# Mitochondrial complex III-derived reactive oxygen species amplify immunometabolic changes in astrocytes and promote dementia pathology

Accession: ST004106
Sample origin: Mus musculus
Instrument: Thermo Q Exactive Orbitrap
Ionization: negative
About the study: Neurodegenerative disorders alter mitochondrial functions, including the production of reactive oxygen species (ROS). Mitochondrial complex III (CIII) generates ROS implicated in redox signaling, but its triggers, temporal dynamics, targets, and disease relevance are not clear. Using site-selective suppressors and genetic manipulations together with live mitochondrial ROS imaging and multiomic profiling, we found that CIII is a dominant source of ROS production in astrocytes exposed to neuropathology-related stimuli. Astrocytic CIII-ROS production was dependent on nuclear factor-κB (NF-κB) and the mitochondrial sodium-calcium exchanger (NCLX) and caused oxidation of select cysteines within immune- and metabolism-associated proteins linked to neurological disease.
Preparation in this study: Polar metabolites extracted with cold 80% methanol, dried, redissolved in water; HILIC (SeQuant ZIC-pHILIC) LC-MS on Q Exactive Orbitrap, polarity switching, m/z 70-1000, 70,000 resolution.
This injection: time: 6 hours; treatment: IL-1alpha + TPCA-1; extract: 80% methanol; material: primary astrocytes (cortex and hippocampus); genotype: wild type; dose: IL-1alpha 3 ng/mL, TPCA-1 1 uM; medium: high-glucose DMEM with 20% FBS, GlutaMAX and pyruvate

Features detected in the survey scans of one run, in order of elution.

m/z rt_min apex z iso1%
266.976 13.88 3.6e4 - -
377.013 13.88 3.5e4 - -
185.001 13.88 3.3e4 - -
121.040 13.88 3.2e4 - -
150.019 13.88 3.2e4 - -
382.887 13.88 3.1e4 - -
149.035 13.88 2.9e4 - -
319.007 13.88 2.8e4 - -
306.908 13.90 3.9e5 - -
402.921 13.90 2.8e5 - -
380.939 13.90 2.2e5 - -
281.969 13.90 2.0e5 - -
500.900 13.90 8.8e4 - -
282.954 13.90 8.4e4 - -
366.936 13.90 5.9e4 - -
445.004 13.90 5.8e4 - -
490.938 13.90 5.6e4 - -
424.903 13.90 5.0e4 - -
402.908 13.90 4.9e4 - -
276.558 13.90 3.1e4 - -
188.056 13.90 2.9e4 - -
118.998 13.92 1.2e5 - -
202.029 13.92 5.2e4 - -
304.932 13.92 3.3e4 - -
138.056 13.92 3.3e4 - -
288.959 13.94 2.2e5 - -
404.885 13.94 1.6e5 - -
554.123 13.94 8.8e4 - -
368.925 13.94 4.6e4 - -
522.881 13.94 4.5e4 - -
502.860 13.94 4.0e4 - -
142.026 13.94 3.7e4 - -
149.009 13.97 1.8e5 - -
489.076 13.97 1.1e5 - -
402.896 13.97 6.7e4 - -
121.040 13.97 3.5e4 - -
96.974 13.97 2.8e4 - -
626.125 13.99 1.2e5 1 24
184.979 13.99 1.0e5 - -
440.132 14.01 2.4e5 1 24
236.023 14.01 1.9e5 - -
574.798 14.01 3.0e4 - -
128.031 14.01 3.0e4 - -
194.955 14.01 2.8e4 - -
303.083 14.03 2.9e5 1 12
538.109 14.03 1.3e5 1 19
238.981 14.03 1.1e5 - -
306.999 14.03 3.9e4 - -
428.856 14.03 3.8e4 - -
130.014 14.03 3.4e4 - -
401.060 14.05 1.5e5 - -
285.073 14.05 5.0e4 - -
298.919 14.05 4.4e4 - -
176.944 14.05 3.3e4 - -
275.088 14.05 3.0e4 - -
178.940 14.05 2.9e4 - -
588.075 14.07 1.3e5 1 23
165.040 14.07 8.1e4 - -
135.031 14.07 4.1e4 - -
532.825 14.07 4.0e4 - -
436.840 14.07 3.1e4 - -
208.934 14.10 1.4e5 - -
394.846 14.10 8.5e4 - -
154.928 14.10 7.1e4 - -
272.924 14.10 3.9e4 - -
296.869 14.10 3.5e4 - -
128.040 14.10 3.2e4 - -
181.947 14.10 2.8e4 - -
179.020 14.10 2.8e4 - -
209.030 14.12 1.5e5 - -
242.007 14.12 6.9e4 - -
255.913 14.12 6.6e4 - -
456.847 14.12 4.7e4 - -
159.965 14.12 3.0e4 - -
158.925 14.12 3.0e4 - -
436.827 14.12 2.8e4 - -
236.903 14.14 2.0e5 - -
434.864 14.14 1.5e5 - -
640.140 14.14 1.4e5 1 25
276.937 14.14 1.1e5 - -
175.946 14.14 5.4e4 - -
256.910 14.14 4.3e4 - -
239.140 14.14 3.8e4 - -
396.854 14.14 3.3e4 - -
432.856 14.14 3.1e4 - -
475.060 14.14 2.8e4 - -
314.880 14.16 2.6e5 - -
336.887 14.16 1.8e5 - -
252.924 14.16 1.6e5 - -
234.913 14.16 1.1e5 - -
175.998 14.16 9.6e4 - -
387.045 14.16 7.7e4 - -
356.861 14.16 7.5e4 - -
195.906 14.16 7.1e4 - -
210.931 14.16 5.9e4 - -
570.941 14.16 5.8e4 - -
410.880 14.16 5.5e4 - -
280.909 14.16 5.2e4 - -
396.895 14.16 4.3e4 - -
114.936 14.16 4.2e4 - -
332.890 14.16 3.7e4 - -
330.901 14.16 3.7e4 - -
312.891 14.16 3.6e4 - -
374.986 14.16 3.6e4 - -
472.963 14.16 3.6e4 - -
408.891 14.16 3.4e4 - -
238.910 14.16 3.4e4 - -
256.917 14.16 3.1e4 - -
315.879 14.16 2.9e4 - -
289.068 14.18 3.6e5 1 14
450.981 14.18 1.5e5 - -
261.073 14.18 1.4e5 - -
271.057 14.18 9.8e4 - -
298.931 14.18 9.2e4 - -
434.851 14.18 8.8e4 - -
276.895 14.18 5.4e4 - -
283.028 14.18 3.1e4 - -
308.057 14.18 3.0e4 - -
260.975 14.21 8.2e4 - -
272.883 14.21 4.4e4 - -
137.940 14.21 3.3e4 - -
476.821 14.21 2.9e4 - -
205.035 14.23 1.9e5 - -
384.886 14.23 5.4e4 - -
229.046 14.23 4.9e4 - -
228.921 14.23 4.9e4 - -
260.963 14.23 4.4e4 - -
296.895 14.23 3.0e4 - -
247.057 14.25 1.7e5 - -
322.929 14.25 1.6e5 - -
535.084 14.25 1.3e5 2 57
457.050 14.25 9.1e4 - -
186.965 14.25 8.9e4 - -
139.040 14.25 4.3e4 - -
288.950 14.25 3.3e4 - -
263.958 14.27 6.9e4 - -
384.911 14.27 6.6e4 - -
362.929 14.27 4.9e4 - -
246.949 14.27 3.1e4 - -
128.040 14.27 2.9e4 - -
156.936 14.29 5.1e4 - -
387.034 14.29 4.3e4 - -
349.938 14.29 2.9e4 - -
210.972 14.29 2.9e4 - -
376.913 14.31 1.1e5 - -
138.980 14.31 8.2e4 - -
98.967 14.31 6.2e4 - -
166.982 14.31 6.1e4 - -
264.956 14.31 5.3e4 - -
148.964 14.34 2.8e5 - -
394.924 14.34 2.1e5 1 11
246.941 14.34 2.1e5 - -
286.934 14.34 7.9e4 - -
336.877 14.34 6.0e4 - -
245.951 14.34 3.4e4 - -
286.924 14.36 1.1e5 - -
624.889 14.36 6.5e4 - -
188.957 14.36 6.2e4 - -
198.908 14.36 5.7e4 - -
256.970 14.36 5.7e4 - -
586.933 14.36 5.1e4 - -
284.949 14.36 4.0e4 - -
493.946 14.36 3.7e4 - -
263.968 14.36 2.9e4 - -
178.922 14.38 1.4e5 - -
300.950 14.38 1.3e5 2 29
96.956 14.38 8.1e4 - -
504.944 14.38 7.8e4 - -
267.900 14.38 6.9e4 - -
702.877 14.38 3.0e4 - -
141.019 14.40 1.2e5 - -
246.932 14.40 1.1e5 - -
269.950 14.40 9.0e4 2 33
722.861 14.40 5.8e4 - -
306.899 14.40 5.8e4 - -
270.948 14.40 4.0e4 - -
344.877 14.40 3.9e4 - -
194.912 14.40 3.3e4 - -
178.930 14.40 3.3e4 - -
134.036 14.40 3.1e4 - -
602.907 14.42 2.2e5 1 24
282.970 14.42 1.5e5 2 22
442.017 14.42 1.4e5 - -
240.977 14.42 6.6e4 - -
187.025 14.42 5.3e4 - -
275.017 14.42 5.2e4 - -
274.964 14.42 4.0e4 - -
135.895 14.42 3.8e4 - -
79.956 14.42 3.5e4 - -
121.040 14.42 3.2e4 - -
113.061 14.42 3.1e4 - -
253.462 14.42 2.9e4 - -
324.909 14.44 2.5e5 - -
700.879 14.44 1.7e5 1 24
96.963 14.44 9.9e4 - -
314.886 14.44 8.3e4 - -
386.095 14.44 7.1e4 - -
178.963 14.44 7.0e4 - -
342.919 14.44 6.9e4 - -
178.950 14.44 6.3e4 - -
127.004 14.44 5.6e4 - -
370.969 14.44 5.4e4 - -
157.050 14.44 5.4e4 - -
273.002 14.44 5.1e4 - -
316.872 14.44 3.3e4 - -
252.960 14.46 2.2e5 - -
820.828 14.46 5.4e4 - -
236.883 14.46 4.3e4 - -
798.852 14.46 4.1e4 - -
128.040 14.46 3.3e4 - -
178.044 14.46 3.0e4 - -
179.035 14.46 2.9e4 - -
171.041 14.46 2.8e4 - -
338.854 14.46 2.8e4 - -
176.917 14.48 3.9e5 - -
336.858 14.48 2.7e5 - -
314.876 14.48 2.4e5 - -
97.959 14.48 1.6e5 - -
580.928 14.48 8.5e4 - -
414.837 14.48 4.5e4 - -
114.936 14.48 4.4e4 - -
604.896 14.48 4.0e4 - -
178.912 14.48 4.0e4 - -
292.895 14.48 4.0e4 - -
218.913 14.48 3.8e4 - -
412.839 14.48 3.7e4 - -
456.807 14.48 3.7e4 - -
372.984 14.48 3.5e4 - -
227.202 14.48 3.2e4 - -
238.971 14.48 3.1e4 - -
112.922 14.48 3.0e4 - -
539.984 14.48 2.9e4 - -
155.071 14.48 2.8e4 - -
134.895 14.50 2.8e5 - -
218.905 14.50 1.7e5 - -
136.891 14.50 1.2e5 - -
276.842 14.50 1.0e5 - -
135.031 14.50 5.2e4 - -
79.957 14.50 5.0e4 - -
374.853 14.50 4.0e4 - -
130.014 14.50 2.9e4 - -
196.885 14.53 3.8e5 - -
254.894 14.53 1.1e5 - -
232.883 14.53 1.1e5 - -
259.839 14.53 7.6e4 - -
314.864 14.53 5.9e4 - -
198.927 14.53 5.7e4 - -
412.850 14.53 4.5e4 - -
434.834 14.53 4.2e4 - -
368.968 14.53 3.9e4 - -
197.922 14.53 3.7e4 - -
217.908 14.53 3.6e4 - -
180.030 14.53 3.5e4 - -
197.885 14.55 5.2e4 - -
132.086 14.55 3.7e4 - -
194.891 14.55 2.8e4 - -
579.945 14.57 7.5e4 - -
175.937 14.57 5.1e4 - -
276.927 14.57 4.2e4 - -
238.891 14.57 4.1e4 - -
125.044 14.59 1.0e5 - -
336.868 14.59 9.3e4 - -
404.043 14.59 4.5e4 - -
298.953 14.59 4.0e4 - -
354.061 14.59 2.9e4 - -
232.893 14.59 2.8e4 - -
216.918 14.61 4.1e5 - -
314.896 14.61 2.0e5 - -
252.915 14.61 1.3e5 - -
218.944 14.61 9.1e4 - -
238.901 14.61 5.5e4 - -
412.860 14.61 3.9e4 - -
434.842 14.61 3.5e4 - -
254.904 14.63 3.4e5 - -
200.986 14.63 2.1e5 - -
272.914 14.63 1.4e5 - -
270.925 14.63 1.3e5 - -
699.897 14.63 7.4e4 - -
352.958 14.63 4.4e4 - -
236.893 14.63 4.1e4 - -
332.881 14.63 3.0e4 - -
196.941 14.63 2.9e4 - -
128.039 14.63 2.8e4 - -
563.967 14.65 3.2e5 - -
402.010 14.65 2.0e5 1 12
282.479 14.65 1.8e5 - -
274.872 14.65 7.4e4 - -
269.458 14.65 4.2e4 - -
359.002 14.67 9.8e4 - -
336.877 14.67 6.8e4 - -
254.991 14.67 6.4e4 - -
300.959 14.67 3.6e4 - -
256.236 14.67 3.5e4 - -
282.962 14.67 2.8e4 - -
503.959 14.70 7.0e4 - -
252.468 14.70 3.8e4 - -
260.475 14.70 3.7e4 - -
191.010 14.72 3.1e5 - -
251.469 14.72 2.6e5 2 19
191.007 14.72 1.2e5 - -
601.920 14.72 1.1e5 1 31
168.981 14.72 8.6e4 - -
564.970 14.72 6.5e4 1 42
363.034 14.72 5.8e4 - -
585.949 14.72 4.8e4 - -
167.035 14.72 4.0e4 - -
721.881 14.72 3.5e4 - -
300.458 14.74 1.6e5 - -
290.967 14.74 9.7e4 - -
377.012 14.74 5.9e4 - -
623.904 14.74 5.7e4 - -
374.959 14.74 2.9e4 - -
191.001 14.76 4.5e4 - -
338.988 14.78 4.0e5 - -
372.970 14.78 1.6e5 - -
156.001 14.78 8.9e4 1 20
184.954 14.78 8.8e4 - -
191.088 14.78 8.8e4 - -
191.034 14.78 7.1e4 - -
296.982 14.78 6.8e4 - -
371.974 14.78 5.4e4 - -
122.033 14.78 3.6e4 - -
136.048 14.78 3.5e4 - -
121.040 14.78 3.0e4 - -
310.966 14.80 1.4e5 1 15
293.997 14.80 1.4e5 - -
312.942 14.80 6.5e4 - -
290.945 14.80 6.2e4 - -
332.959 14.80 4.9e4 - -
601.936 14.80 4.1e4 - -
236.056 14.80 2.8e4 - -
229.020 14.80 2.8e4 - -
168.999 14.82 2.7e5 1 9
310.978 14.82 2.1e5 - -
408.942 14.82 9.1e4 - -
217.016 14.82 6.5e4 - -
430.924 14.82 5.6e4 - -
506.918 14.82 4.9e4 - -
405.028 14.82 3.7e4 - -
430.937 14.82 3.2e4 - -
185.057 14.82 2.8e4 - -
330.952 14.85 5.7e4 - -
156.005 14.85 3.8e4 - -
143.046 14.85 3.2e4 - -
312.954 14.85 3.0e4 - -
185.118 14.85 2.7e4 - -
191.027 14.87 2.8e5 - -
191.031 14.87 1.6e5 - -
213.001 14.87 1.1e5 - -
408.955 14.87 9.1e4 - -
332.948 14.87 7.2e4 - -
194.027 14.87 6.9e4 - -
88.012 14.87 3.2e4 - -
85.029 14.89 3.1e5 - -
191.092 14.89 4.7e4 - -
339.992 14.89 2.8e4 - -
268.997 14.91 1.0e5 - -
169.062 14.91 4.0e4 - -
135.020 14.91 3.2e4 - -
330.879 14.91 2.7e4 - -
225.999 14.93 5.3e4 - -
217.003 14.95 6.1e4 - -
458.947 14.95 2.7e4 - -
232.902 14.97 4.3e4 - -
114.936 14.97 4.2e4 - -
190.998 14.97 3.2e4 - -
279.072 14.97 2.8e4 - -
454.838 15.00 5.3e4 - -
414.858 15.00 3.9e4 - -
294.905 15.00 3.3e4 - -
412.869 15.02 1.2e5 - -
292.923 15.04 2.1e5 - -
368.999 15.04 5.8e4 - -
352.861 15.04 3.2e4 - -
336.887 15.06 1.8e5 - -
205.035 15.06 8.5e4 - -
456.847 15.06 4.9e4 - -
532.841 15.06 4.2e4 - -
320.913 15.06 2.9e4 - -
276.937 15.08 1.1e5 - -
434.851 15.08 1.0e5 - -
434.864 15.08 9.3e4 - -
298.919 15.08 6.2e4 - -
396.854 15.08 5.0e4 - -
280.909 15.08 3.4e4 - -
358.869 15.08 3.1e4 - -
304.060 15.08 2.8e4 - -
314.905 15.10 4.0e5 - -
412.882 15.10 1.5e5 - -
175.025 15.10 8.8e4 - -
260.963 15.10 7.3e4 - -
198.918 15.13 1.9e5 - -
456.832 15.13 3.3e4 - -
238.981 15.15 1.3e5 - -
298.931 15.15 1.2e5 - -
282.957 15.15 4.8e4 - -
142.014 15.15 4.2e4 - -
215.981 15.17 8.2e4 - -
276.895 15.17 7.6e4 - -
238.910 15.17 4.1e4 - -
